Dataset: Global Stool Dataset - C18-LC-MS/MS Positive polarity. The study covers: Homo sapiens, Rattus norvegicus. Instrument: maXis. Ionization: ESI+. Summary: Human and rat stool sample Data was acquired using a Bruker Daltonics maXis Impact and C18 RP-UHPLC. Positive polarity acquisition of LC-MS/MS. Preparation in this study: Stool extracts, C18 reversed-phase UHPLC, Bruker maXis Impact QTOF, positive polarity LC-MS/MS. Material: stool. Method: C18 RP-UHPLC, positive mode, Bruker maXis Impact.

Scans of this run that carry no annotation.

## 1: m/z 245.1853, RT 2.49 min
strong (>30%): 170.059 197.071 215.081
medium (5-30%): 115.053 142.065 169.076 171.063 180.063 198.072 216.086

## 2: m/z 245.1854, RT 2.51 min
strong (>30%): 170.060 197.069 215.081
medium (5-30%): 142.064 169.075 171.064 180.071 198.072 216.083 225.066

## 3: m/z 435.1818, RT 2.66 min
strong (>30%): 129.104 136.073 159.087 160.093 185.090 207.061 323.137 435.182
medium (5-30%): 167.083 292.167

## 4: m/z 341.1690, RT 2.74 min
strong (>30%): 161.067 205.097 223.113 241.120 323.156 339.193 341.170
medium (5-30%): 120.080 177.099 239.142

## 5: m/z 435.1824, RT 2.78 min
strong (>30%): 361.146 435.183
medium (5-30%): 120.079 136.074 159.089 161.071 187.148 275.115 362.150 391.188

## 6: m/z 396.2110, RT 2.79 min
strong (>30%): 187.143
medium (5-30%): 110.071 120.081 136.075 142.125 143.116 147.044 155.069 165.053 182.081

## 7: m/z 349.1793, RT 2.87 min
strong (>30%): 349.180
medium (5-30%): 120.081 136.074 157.073 211.085 231.116 239.079 283.108 301.118 311.101

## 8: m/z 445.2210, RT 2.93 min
strong (>30%): 136.074 157.136 173.131 187.144 201.121 217.115 229.116 247.117 445.218
medium (5-30%): 139.050

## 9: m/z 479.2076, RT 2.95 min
strong (>30%): 120.082 479.209
medium (5-30%): 129.101 136.078 148.071 188.147 192.077 233.148 296.096 405.178

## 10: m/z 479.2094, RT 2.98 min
strong (>30%): 136.076 479.208
medium (5-30%): 120.079 129.101 143.117 146.059 174.057 201.122 235.106 405.173

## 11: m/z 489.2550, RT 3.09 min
strong (>30%): 143.119 171.111 183.112 200.139 215.135 231.098 258.113 259.092 260.095 290.128

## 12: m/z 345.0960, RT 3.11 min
strong (>30%): 123.044 142.120 163.039 187.143 283.060
medium (5-30%): 120.081 181.049 223.063 228.123 326.098

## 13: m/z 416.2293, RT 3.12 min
strong (>30%): 110.071 129.101 138.067 143.117 157.130 173.129 183.117 227.117 356.108 414.152

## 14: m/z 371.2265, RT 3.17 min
strong (>30%): 129.067 152.105 169.133 196.142 197.129 214.107 214.151
medium (5-30%): 136.078 137.044 141.067

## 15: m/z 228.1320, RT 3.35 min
strong (>30%): 154.064 181.075 199.085
medium (5-30%): 153.055 180.070 182.079 200.087 209.070
weak (<5%): 145.061 155.064

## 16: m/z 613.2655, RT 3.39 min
strong (>30%): 613.266
medium (5-30%): 129.100 136.076 143.115 171.112 187.104 213.083 217.117 417.171 611.250

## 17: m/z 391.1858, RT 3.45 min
strong (>30%): 273.123 391.186
medium (5-30%): 120.082 136.075 173.071 229.154 245.129 274.125 291.132
weak (<5%): 159.089

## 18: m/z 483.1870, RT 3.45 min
strong (>30%): 150.054 281.127
medium (5-30%): 130.066 159.094 159.113 166.090 263.118 317.112 319.112 334.140

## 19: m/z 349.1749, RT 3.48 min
strong (>30%): 249.122 349.174
medium (5-30%): 120.079 149.071 187.146 188.145 203.116 250.125 256.096 284.136

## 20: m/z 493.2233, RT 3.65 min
strong (>30%): 120.080 136.072 215.137 493.220
medium (5-30%): 156.012 159.092 180.104 199.070 205.099 255.140

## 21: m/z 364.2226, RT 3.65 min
strong (>30%): 120.080 133.100 136.076 163.038 166.087 171.148 200.060 244.096 263.133 362.186

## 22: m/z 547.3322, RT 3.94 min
strong (>30%): 133.085 177.112
medium (5-30%): 120.080 128.070 129.099 130.086 159.092 180.102 185.166 187.103

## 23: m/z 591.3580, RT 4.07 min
strong (>30%): 120.081 133.086 177.111
medium (5-30%): 130.067 173.125 180.099 203.075 257.156 329.186 405.147

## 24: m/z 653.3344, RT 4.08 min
strong (>30%): 653.334
medium (5-30%): 136.075 180.106 181.049 185.163 229.113 299.141 348.104 369.086 374.176

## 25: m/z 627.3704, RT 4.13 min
strong (>30%): 143.116 171.112 245.113 270.180
medium (5-30%): 155.069 156.071 177.057 271.181 358.195 625.271

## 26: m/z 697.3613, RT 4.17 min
strong (>30%): 697.362
weak (<5%): 116.068 120.079 126.090 136.077 211.102 228.137 245.108 299.104 401.221

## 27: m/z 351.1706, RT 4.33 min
strong (>30%): 196.096
medium (5-30%): 126.092 136.076 164.069 175.122 180.099 190.087 193.133 197.102 334.203

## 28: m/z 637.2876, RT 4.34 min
strong (>30%): 166.085 311.139 313.153 339.134 351.173 397.179 452.220 478.198 479.197 619.278

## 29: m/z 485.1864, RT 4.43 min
strong (>30%): 120.079 129.098 130.070 150.052 159.094 180.101 194.079 360.143 361.151 485.192

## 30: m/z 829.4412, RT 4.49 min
strong (>30%): 829.442
medium (5-30%): 111.046 129.099 159.089 164.076 180.103 182.080 242.122 332.096 827.374

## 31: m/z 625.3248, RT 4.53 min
strong (>30%): 180.102 343.165 344.171 345.179 622.027 625.322
medium (5-30%): 464.219 468.252 469.251 470.268

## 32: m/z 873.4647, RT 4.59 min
strong (>30%): 873.468
medium (5-30%): 155.070 180.101 181.048 245.115 269.124 278.101 415.160 870.352 871.228

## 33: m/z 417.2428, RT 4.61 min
strong (>30%): 180.101
medium (5-30%): 107.047 130.062 132.083 143.122 159.092 170.058 188.070 201.118 222.071

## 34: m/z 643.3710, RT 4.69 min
strong (>30%): 180.101 305.185
medium (5-30%): 138.091 166.085 168.102 181.106 182.078 245.165 306.189
weak (<5%): 303.162

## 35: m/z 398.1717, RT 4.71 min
strong (>30%): 180.101 190.085 351.170
medium (5-30%): 118.065 164.068 181.106 227.116 228.115 255.112 352.172

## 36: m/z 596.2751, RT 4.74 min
strong (>30%): 292.097
medium (5-30%): 180.101 293.098 294.095 345.181 470.266 472.244
weak (<5%): 214.066 274.087 473.252

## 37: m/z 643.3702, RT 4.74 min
strong (>30%): 166.086 180.102 305.186
medium (5-30%): 138.090 167.091 168.102 181.105 245.165 306.190 307.189

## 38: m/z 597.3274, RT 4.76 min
strong (>30%): 292.096
medium (5-30%): 180.102 274.085 293.100 345.180 346.184 470.264 472.245 473.247 597.330

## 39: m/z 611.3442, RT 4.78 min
strong (>30%): 343.165 344.173 345.181 470.265 486.260 609.329 611.343
medium (5-30%): 346.183 471.267 487.262

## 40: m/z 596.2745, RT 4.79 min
strong (>30%): 292.096
medium (5-30%): 180.103 274.086 293.099 345.180 472.245
weak (<5%): 273.220 294.096 470.265 473.246

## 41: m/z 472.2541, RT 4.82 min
strong (>30%): 347.171
medium (5-30%): 166.087 180.103 182.091 301.165 303.175 329.163 348.174 472.256
weak (<5%): 345.177

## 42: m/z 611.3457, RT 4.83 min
strong (>30%): 345.183 470.266 486.260 611.346
medium (5-30%): 142.086 166.086 180.101 346.183 471.270 487.264

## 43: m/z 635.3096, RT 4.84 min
strong (>30%): 343.167 344.171
medium (5-30%): 136.075 164.074 168.104 180.103 181.097 345.173 633.336 635.311

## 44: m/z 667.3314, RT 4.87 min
strong (>30%): 180.103 466.235 467.240 635.307
medium (5-30%): 182.079 343.162 452.224 468.245 510.214 636.303

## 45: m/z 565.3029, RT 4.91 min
strong (>30%): 180.101 262.087 271.144 272.150 345.183 442.231 565.306
medium (5-30%): 129.100 440.203 470.267

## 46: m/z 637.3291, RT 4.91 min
strong (>30%): 343.167 344.176 637.327
medium (5-30%): 345.177 469.258 470.261 512.240 513.243
weak (<5%): 271.144 346.179

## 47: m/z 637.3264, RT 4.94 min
strong (>30%): 343.167 344.174
medium (5-30%): 345.177 469.258 470.261 512.240 637.326
weak (<5%): 271.144 346.179 513.244

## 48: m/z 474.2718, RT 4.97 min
strong (>30%): 182.092
medium (5-30%): 136.087 170.093 180.101 183.095 474.271
weak (<5%): 137.089 168.102 293.187

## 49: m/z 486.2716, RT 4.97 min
strong (>30%): 361.187
medium (5-30%): 178.097 196.108 343.174 345.146 359.197 360.189 362.191 486.272
weak (<5%): 182.092

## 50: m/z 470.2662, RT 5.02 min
strong (>30%): 156.077 345.181 470.267
medium (5-30%): 110.071 166.087 180.101 285.160 344.171 346.129 346.183

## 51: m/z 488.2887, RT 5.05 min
strong (>30%): 196.109
medium (5-30%): 110.072 178.098 180.102 184.108 197.111 488.289
weak (<5%): 168.101 179.100

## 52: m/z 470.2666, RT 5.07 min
strong (>30%): 345.181 470.266
medium (5-30%): 126.091 166.086 180.101 285.159 344.174 346.185
weak (<5%): 303.172 347.187

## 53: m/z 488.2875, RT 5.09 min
strong (>30%): 196.108
medium (5-30%): 178.097 180.101 184.109 197.110 345.142 361.186 488.290
weak (<5%): 168.103 181.107

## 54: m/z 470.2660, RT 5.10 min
strong (>30%): 345.181 470.267
medium (5-30%): 166.086 180.102 344.171 346.184
weak (<5%): 126.092 178.086 285.159 347.188

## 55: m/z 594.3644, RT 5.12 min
strong (>30%): 180.102 303.169 344.195 469.280 594.367
medium (5-30%): 166.085 177.101 304.176 345.199 470.275

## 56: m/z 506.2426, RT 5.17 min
strong (>30%): 180.101 202.064
medium (5-30%): 131.086 156.059 168.103 181.105 187.145 203.065
weak (<5%): 189.128 274.108

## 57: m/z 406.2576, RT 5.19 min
strong (>30%): 406.259
medium (5-30%): 180.100
weak (<5%): 162.090 163.090 168.101 190.123 204.135 344.220 345.225 362.228

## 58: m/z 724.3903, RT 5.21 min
strong (>30%): 599.309 724.392
medium (5-30%): 180.100 474.223 475.228 600.310 601.311
weak (<5%): 307.128 473.219 722.375

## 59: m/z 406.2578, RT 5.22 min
strong (>30%): 406.257
medium (5-30%): 162.090 180.100 190.124 344.221 346.203
weak (<5%): 168.100 244.092 266.137 299.224

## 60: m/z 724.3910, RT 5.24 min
strong (>30%): 599.307 600.310 724.389
medium (5-30%): 307.124 474.223 475.227 601.315
weak (<5%): 180.103 470.268 473.210

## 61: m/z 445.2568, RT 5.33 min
strong (>30%): 430.330
medium (5-30%): 120.080 128.072 161.130 166.084 168.102 273.219 428.316 431.335 443.190

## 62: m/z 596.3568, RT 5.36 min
strong (>30%): 345.183 346.184 470.270 471.270 596.353
medium (5-30%): 126.091 166.086 180.101 344.172 472.270

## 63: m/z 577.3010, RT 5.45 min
strong (>30%): 164.069 180.101 287.138 311.138 312.143 313.153 314.156 452.216 453.218
medium (5-30%): 140.071

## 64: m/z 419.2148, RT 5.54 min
strong (>30%): 180.100
medium (5-30%): 162.091 166.085 168.100 181.104 232.097 294.131 295.144 296.142 402.259

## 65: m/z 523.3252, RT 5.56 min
strong (>30%): 123.118 166.088 168.101 173.131 180.099 212.104 273.157 398.241 399.243 523.323

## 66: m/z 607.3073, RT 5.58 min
strong (>30%): 168.103 180.100 301.150 303.167
medium (5-30%): 166.080 181.104 227.176 315.136 356.105 482.222

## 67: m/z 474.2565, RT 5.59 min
strong (>30%): 180.101
medium (5-30%): 123.043 168.099 181.105 347.163
weak (<5%): 126.091 156.079 157.096 165.016 305.179

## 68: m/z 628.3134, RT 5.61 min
strong (>30%): 168.100 180.101 281.225 301.156 344.170 468.246 469.249 488.332 593.333 594.331

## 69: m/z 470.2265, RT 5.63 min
strong (>30%): 345.143
medium (5-30%): 168.098 180.100 346.146
weak (<5%): 133.098 162.090 166.051 181.107 273.125 347.148

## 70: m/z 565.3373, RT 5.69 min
strong (>30%): 180.103 315.168 316.174 422.243 441.263 547.327
medium (5-30%): 287.171 412.257 423.250 440.247

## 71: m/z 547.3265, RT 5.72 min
strong (>30%): 272.150 297.158 298.166 422.242 547.325
medium (5-30%): 180.101 271.142 299.169 423.246 424.253

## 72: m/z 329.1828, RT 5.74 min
strong (>30%): 329.181
medium (5-30%): 148.074 172.109 180.099 182.115 202.105 204.099 228.128 263.143 311.140

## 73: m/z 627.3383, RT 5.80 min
strong (>30%): 180.100 194.115 303.168 377.171 502.251
medium (5-30%): 335.160 378.172 466.232 484.244 504.271

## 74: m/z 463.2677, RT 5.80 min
strong (>30%): 133.063 180.102 463.265
medium (5-30%): 105.067 181.103 228.092 245.139 281.121 309.121 446.272

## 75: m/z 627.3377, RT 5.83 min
strong (>30%): 126.091 180.101 303.169 329.147 329.184 377.169 468.244 502.254 503.263
medium (5-30%): 335.153

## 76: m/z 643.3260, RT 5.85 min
strong (>30%): 126.090 166.081 180.100 303.165 329.180 335.189 395.180 500.234 502.255 518.240

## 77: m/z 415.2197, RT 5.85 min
strong (>30%): 123.042 150.091 168.101 180.101 232.091 290.134 292.116 293.193
medium (5-30%): 133.098 275.173

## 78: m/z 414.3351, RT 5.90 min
strong (>30%): 414.335
medium (5-30%): 108.087 112.076 120.082 147.115 150.092 162.089 168.101 180.102 232.095

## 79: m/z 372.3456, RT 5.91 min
strong (>30%): 372.346
medium (5-30%): 107.085 120.082 134.104 147.118 156.074 159.117 216.190 227.153 231.167

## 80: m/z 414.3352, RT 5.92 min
strong (>30%): 108.078 112.075 180.099 414.335
medium (5-30%): 120.082 147.110 159.117 242.112 289.108 412.299

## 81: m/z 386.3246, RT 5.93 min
strong (>30%): 386.324
medium (5-30%): 216.196 271.132
weak (<5%): 163.153 165.089 169.099 180.098 195.101 214.179 260.126

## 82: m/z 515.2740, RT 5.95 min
strong (>30%): 168.101 223.096 293.184
medium (5-30%): 108.079 163.075 169.103 177.088 180.102 221.094 275.171

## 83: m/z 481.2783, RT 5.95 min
strong (>30%): 99.044 157.100 166.085 168.099 180.101 184.070 295.143 346.220 359.158 427.244

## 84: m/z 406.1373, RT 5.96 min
strong (>30%): 165.009 170.059 206.035 208.059 220.051 238.062 263.079 294.087 334.082 377.126

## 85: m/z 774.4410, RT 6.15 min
strong (>30%): 357.179 649.359 774.442
medium (5-30%): 180.101 345.177 358.180 482.263 483.269 650.360 651.366

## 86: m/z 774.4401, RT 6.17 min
strong (>30%): 180.100 357.178 649.357 774.440
medium (5-30%): 155.071 345.180 358.185 482.266 490.348 650.359

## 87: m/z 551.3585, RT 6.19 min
strong (>30%): 299.174 300.182 301.188 426.274
medium (5-30%): 302.194 424.258 425.265 427.278 549.343 551.358

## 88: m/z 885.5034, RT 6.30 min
strong (>30%): 180.102 343.167 468.244 760.419 761.425 883.490 885.509
medium (5-30%): 469.249 591.312 593.332

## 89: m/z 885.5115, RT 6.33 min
strong (>30%): 468.251 885.508
medium (5-30%): 155.070 180.099 343.165 593.331 594.334 760.422 761.428 883.491

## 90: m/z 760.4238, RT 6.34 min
strong (>30%): 343.165 468.247 760.425
medium (5-30%): 180.101 344.167 469.249
weak (<5%): 155.069 345.169 456.250 635.347

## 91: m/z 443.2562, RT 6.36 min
strong (>30%): 168.100 180.101 318.169 343.163
medium (5-30%): 122.097 126.094 181.100 285.158 297.150 344.167

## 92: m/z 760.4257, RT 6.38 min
strong (>30%): 343.164 344.169 468.247 760.425
medium (5-30%): 155.070 163.030 180.100 469.257 472.254 758.405

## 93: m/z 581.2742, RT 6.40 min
strong (>30%): 581.274
medium (5-30%): 155.071 161.061 168.100 180.102 299.181 345.175 539.268 579.260 579.331

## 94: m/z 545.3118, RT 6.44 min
strong (>30%): 420.226 545.310
medium (5-30%): 180.101 243.157 253.137 299.167 300.177 404.196 421.229 543.337

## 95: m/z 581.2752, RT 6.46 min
strong (>30%): 180.101 581.274
medium (5-30%): 136.111 168.094 194.083 228.101 422.253 423.241 455.272 579.347

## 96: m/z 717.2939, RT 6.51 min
strong (>30%): 717.293
medium (5-30%): 155.067 180.101 226.146 301.146 367.166 412.214 433.204 580.276 581.277

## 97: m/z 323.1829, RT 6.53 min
strong (>30%): 323.183
medium (5-30%): 121.102 133.100 177.060 180.098 197.124 201.061 220.100 261.123 282.001

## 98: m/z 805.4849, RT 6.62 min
strong (>30%): 180.100 209.128 305.184 513.306
medium (5-30%): 148.111 181.103 306.187 388.222 501.309 514.307

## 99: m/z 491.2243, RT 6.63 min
strong (>30%): 249.108 491.224
medium (5-30%): 165.088 205.121 250.114 265.103 267.119 273.220 429.320 430.330

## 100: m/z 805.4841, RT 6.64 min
strong (>30%): 180.101 513.305
medium (5-30%): 148.112 173.078 192.101 209.127 305.186 501.311 514.310 617.335

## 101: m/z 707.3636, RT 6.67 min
strong (>30%): 582.280 707.364
medium (5-30%): 168.105 180.103 368.182 421.175 457.202 565.267 583.285 584.270

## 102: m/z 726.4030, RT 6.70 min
strong (>30%): 180.100 309.143
medium (5-30%): 181.101 310.149 422.228 434.229 435.231
weak (<5%): 126.091 169.097 296.139

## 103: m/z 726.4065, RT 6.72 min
strong (>30%): 180.101 309.144
medium (5-30%): 136.113 162.090 168.100 181.105 297.139 305.181 310.148 434.226

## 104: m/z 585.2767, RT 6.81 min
strong (>30%): 138.088 145.098 155.070 180.103 241.101 257.161 281.138 291.170 297.124 463.202

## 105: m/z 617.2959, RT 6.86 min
strong (>30%): 180.101 265.137 266.138 267.149 271.142 299.135 311.136 313.154 430.213 432.223

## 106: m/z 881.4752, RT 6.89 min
strong (>30%): 464.217 589.301
medium (5-30%): 155.067 168.102 173.079 180.098 465.218 590.313 754.383 881.480

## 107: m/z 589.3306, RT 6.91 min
strong (>30%): 180.100 202.082 303.168 327.167
medium (5-30%): 136.114 148.069 285.155 345.143 422.235 464.130

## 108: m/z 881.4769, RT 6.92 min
strong (>30%): 155.070 180.102 464.216 465.216 589.297 590.294 593.337 754.360
medium (5-30%): 293.186 881.475

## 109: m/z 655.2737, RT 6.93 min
strong (>30%): 655.273
weak (<5%): 123.041 168.100 180.101 181.104 238.108 331.143 596.262 597.256 653.344

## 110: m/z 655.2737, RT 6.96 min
strong (>30%): 655.275
medium (5-30%): 168.099 180.100 596.254
weak (<5%): 155.074 181.103 194.122 296.148 305.190 331.163

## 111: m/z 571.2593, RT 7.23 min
strong (>30%): 147.042 155.070 168.102 180.099 277.147 293.184 409.232 553.280
medium (5-30%): 150.086 237.145

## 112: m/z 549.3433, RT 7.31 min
strong (>30%): 180.101 257.164
medium (5-30%): 134.096 181.104 258.166
weak (<5%): 120.083 132.082 299.168 300.183 424.258

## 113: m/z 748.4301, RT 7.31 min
strong (>30%): 180.102 456.250
medium (5-30%): 126.089 155.068 181.106 305.187 306.193 331.165 332.169 457.251

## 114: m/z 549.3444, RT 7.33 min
strong (>30%): 180.102 257.165
medium (5-30%): 134.096 181.105 258.168 299.174 547.354
weak (<5%): 132.082 150.092 300.180

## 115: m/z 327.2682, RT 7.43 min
strong (>30%): 133.100 134.095 158.096 180.095 184.215 188.164 206.013 224.063 230.117 298.138

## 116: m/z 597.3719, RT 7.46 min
strong (>30%): 180.106 181.106
medium (5-30%): 126.092 305.188 306.190
weak (<5%): 138.092 182.107 303.172

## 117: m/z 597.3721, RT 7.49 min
strong (>30%): 180.106 181.106
medium (5-30%): 126.092 305.188
weak (<5%): 138.091 182.108 306.190

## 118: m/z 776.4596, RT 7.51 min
strong (>30%): 180.102 484.282 485.283
medium (5-30%): 181.105 303.170 305.185 359.198 360.200 486.286
weak (<5%): 306.188
